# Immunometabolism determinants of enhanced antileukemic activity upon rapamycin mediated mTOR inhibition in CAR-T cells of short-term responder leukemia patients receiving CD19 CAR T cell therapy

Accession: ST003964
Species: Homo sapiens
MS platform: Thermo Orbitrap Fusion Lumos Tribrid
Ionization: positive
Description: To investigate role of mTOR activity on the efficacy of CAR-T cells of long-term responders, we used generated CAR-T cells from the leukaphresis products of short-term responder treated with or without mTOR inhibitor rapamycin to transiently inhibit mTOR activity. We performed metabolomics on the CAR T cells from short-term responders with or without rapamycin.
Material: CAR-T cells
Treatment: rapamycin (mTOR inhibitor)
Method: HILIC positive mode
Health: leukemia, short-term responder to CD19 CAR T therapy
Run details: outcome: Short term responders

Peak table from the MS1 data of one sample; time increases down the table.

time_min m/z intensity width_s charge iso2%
9.04 125.107 5.0e5 13 - -
9.05 119.126 9.4e5 18 - -
9.05 118.086 6.6e5 10 - -
9.05 95.060 3.0e5 15 - -
9.07 208.116 1.4e6 5 1 -
9.08 83.060 1.5e6 11 - -
9.08 246.170 5.3e5 5 1 -
9.08 92.037 2.5e5 58 - -
9.09 106.086 4.6e5 10 - -
9.09 130.159 3.6e5 11 - -
9.09 155.087 1.7e5 34 - -
9.10 117.114 8.1e5 5 1 -
9.10 153.090 4.9e5 36 - -
9.17 102.128 1.3e6 5 - -
9.17 89.035 5.4e5 8 - -
9.17 125.071 2.9e5 12 1 -
9.18 80.948 1.2e5 17 - -
9.20 81.045 6.5e5 29 - -
9.20 124.087 5.4e5 5 - -
9.20 125.107 4.5e5 5 - -
9.20 198.087 1.3e5 4 - -
9.21 106.086 5.4e5 10 - -
9.21 225.160 1.5e5 42 - -
9.22 279.039 2.1e5 8 1 -
9.24 117.114 7.3e5 16 - -
9.24 392.246 1.7e5 49 - -
9.24 220.118 1.6e5 3 - -
9.25 115.087 3.1e5 5 - -
9.28 182.109 1.3e5 7 1 -
9.29 140.002 1.3e6 31 - -
9.29 125.107 4.1e5 10 - -
9.31 139.050 1.2e5 4 - -
9.32 115.087 5.1e5 4 - -
9.33 152.047 1.7e5 48 - -
9.34 234.197 1.9e5 32 1 -
9.35 106.086 7.4e5 5 - -
9.35 115.087 6.7e5 5 1 -
9.35 103.955 2.9e5 22 - -
9.35 100.087 1.8e5 3 - -
9.36 207.124 2.1e5 21 - -
9.36 232.154 1.7e5 5 - -
9.36 187.144 1.2e5 17 - -
9.37 100.112 3.0e5 10 1 -
9.37 220.181 2.8e5 29 - -
9.37 722.509 1.2e5 57 - -
9.38 223.075 1.4e5 6 - -
9.39 106.086 8.3e5 5 - -
9.39 266.181 1.8e5 18 - -
9.40 181.033 1.0e6 21 - -
9.41 276.101 4.8e5 7 1 -
9.41 95.060 2.7e5 4 1 -
9.41 334.154 1.9e5 7 - -
9.42 265.177 1.4e6 21 - -
9.42 121.966 3.2e5 8 - -
9.43 83.060 1.4e6 24 - -
9.43 162.009 3.4e5 20 - -
9.43 164.007 1.5e5 22 - -
9.43 299.010 1.3e5 12 - -
9.44 251.070 5.5e5 17 1 -
9.46 140.002 1.5e6 9 - -
9.46 158.118 1.1e6 5 1 -
9.48 124.087 3.7e5 8 - -
9.48 206.140 2.3e5 20 - -
9.49 216.028 2.8e5 19 - -
9.51 184.003 1.1e5 9 - -
9.53 102.128 1.0e6 3 - -
9.53 165.051 4.1e5 27 - -
9.53 175.001 1.7e5 12 - -
9.53 218.023 1.3e5 11 - -
9.54 124.087 4.7e5 3 - -
9.54 158.012 4.1e5 26 - -
9.54 157.975 2.5e5 25 - -
9.54 262.086 2.4e5 48 - -
9.54 141.983 1.1e5 24 - -
9.55 81.045 5.7e5 4 - -
9.55 139.988 2.8e5 26 - -
9.55 100.112 2.5e5 8 - -
9.56 162.907 1.2e5 14 - -
9.57 124.087 4.6e5 4 - -
9.57 122.087 4.5e5 2 - -
9.57 121.966 3.3e5 8 - -
9.58 100.087 2.2e5 13 - -
9.58 258.986 1.3e5 15 - -
9.59 118.065 1.0e6 2 - -
9.59 247.036 1.3e5 7 - -
9.60 83.060 1.5e6 4 - -
9.60 97.991 1.3e5 23 - -
9.60 227.027 1.2e5 9 - -
9.61 521.223 3.3e5 7 1 -
9.61 74.060 1.3e5 55 - -
9.61 473.264 1.2e5 19 - -
9.62 106.086 1.2e6 11 - -
9.62 105.061 7.2e5 3 - -
9.62 283.031 5.0e5 9 - -
9.62 337.143 3.5e5 59 - -
9.62 191.090 2.7e5 7 - -
9.62 122.068 1.9e5 8 - -
9.62 394.102 1.8e5 6 - -
9.62 120.102 1.7e5 15 - -
9.62 394.086 1.2e5 6 - -
9.62 647.458 1.1e5 10 - -
9.63 132.052 1.4e6 3 1 -
9.63 108.052 1.1e6 7 1 -
9.63 372.122 3.4e5 9 - -
9.63 559.182 2.2e5 8 - -
9.63 106.073 1.8e5 7 - -
9.63 94.073 1.7e5 6 - -
9.64 150.063 1.5e6 7 1 -
9.64 537.201 1.3e6 7 1 -
9.64 92.058 8.7e5 7 - -
9.64 168.086 7.4e5 7 - -
9.64 389.092 7.3e5 8 1 50
9.64 333.172 2.8e5 6 - -
9.64 120.076 2.4e5 8 - -
9.64 555.173 2.3e5 8 1 40
9.64 103.054 2.1e5 8 - -
9.64 91.054 1.9e5 9 - -
9.64 79.054 1.2e5 5 - -
9.64 105.066 1.1e5 9 - -
9.65 211.054 8.0e5 9 1 -
9.65 250.086 3.9e5 15 - -
9.65 103.050 3.2e5 8 - -
9.65 205.046 2.7e5 8 - -
9.65 353.086 2.1e5 5 - -
9.65 204.020 1.9e5 15 - -
9.65 249.080 1.8e5 13 - -
9.65 285.026 1.6e5 9 - -
9.66 132.053 1.5e6 4 - -
9.66 83.060 1.2e6 3 - -
9.66 167.096 8.7e5 8 - -
9.66 169.094 5.9e5 6 - -
9.66 89.035 5.6e5 13 - -
9.66 395.195 3.7e5 8 - -
9.66 393.101 3.2e5 10 - -
9.66 454.160 1.3e5 6 - -
9.67 265.058 8.0e5 12 - -
9.67 121.088 5.1e5 6 - -
9.67 197.128 2.3e5 46 - -
9.67 422.195 2.3e5 8 - -
9.67 431.140 2.2e5 10 - -
9.67 167.074 1.8e5 7 - -
9.67 167.107 1.7e5 6 - -
9.67 310.979 1.7e5 8 - -
9.67 126.136 1.5e5 55 - -
9.67 270.038 1.4e5 6 - -
9.67 131.082 1.2e5 9 - -
9.67 288.025 1.2e5 7 - -
9.67 168.123 1.1e5 30 - -
9.67 336.049 5.0e5 8 - -
9.67 228.020 4.8e5 55 - -
9.67 411.074 4.2e5 9 1 34
9.67 308.139 3.3e5 8 - -
9.67 721.506 2.6e5 58 - -
9.67 210.993 2.5e5 60 - -
9.67 408.180 2.5e5 16 - -
9.67 288.253 1.9e5 11 - -
9.67 637.126 1.5e5 7 - -
9.67 105.066 1.4e5 10 - -
9.68 144.102 2.6e5 4 - -
9.68 229.004 1.7e5 11 - -
9.68 220.108 1.2e5 16 - -
9.69 83.060 1.2e6 2 - -
9.69 167.083 8.6e5 2 - -
9.69 121.966 3.2e5 18 - -
9.69 152.071 2.0e5 22 - -
9.69 430.161 1.5e5 13 - -
9.70 252.020 6.1e5 61 - -
9.70 95.060 3.1e5 37 - -
9.70 144.113 2.7e5 20 - -
9.70 89.071 1.7e5 11 - -
9.70 130.086 1.2e5 8 - -
9.71 167.163 1.4e6 5 1 -
9.71 471.044 1.3e5 9 - -
9.72 103.955 2.5e5 5 - -
9.72 336.131 1.1e5 5 - -
9.73 125.107 6.2e5 19 - -
9.73 435.162 2.0e5 7 - -
9.73 287.040 1.6e5 8 1 -
9.73 101.107 1.1e5 12 - -
9.74 359.124 2.5e5 12 - -
9.74 119.083 1.6e5 4 - -
9.74 140.068 1.4e5 4 - -
9.76 162.907 1.5e5 9 - -
9.77 81.045 5.9e5 7 - -
9.77 88.076 2.8e5 19 - -
9.77 98.071 1.7e5 10 - -
9.77 200.005 1.1e5 11 - -
9.78 83.060 1.5e6 9 - -
9.78 101.071 4.1e5 15 - -
9.78 182.032 1.5e5 27 - -
9.79 125.107 6.5e5 3 1 -
9.79 130.159 4.5e5 22 1 -
9.79 313.044 4.3e5 5 - -
9.79 103.955 2.4e5 4 - -
9.79 80.948 1.2e5 5 - -
9.80 291.062 8.3e5 6 1 6
9.80 241.085 3.6e5 7 - -
9.80 100.087 3.1e5 11 - -
9.80 97.076 2.3e5 15 - -
9.80 100.112 1.9e5 3 - -
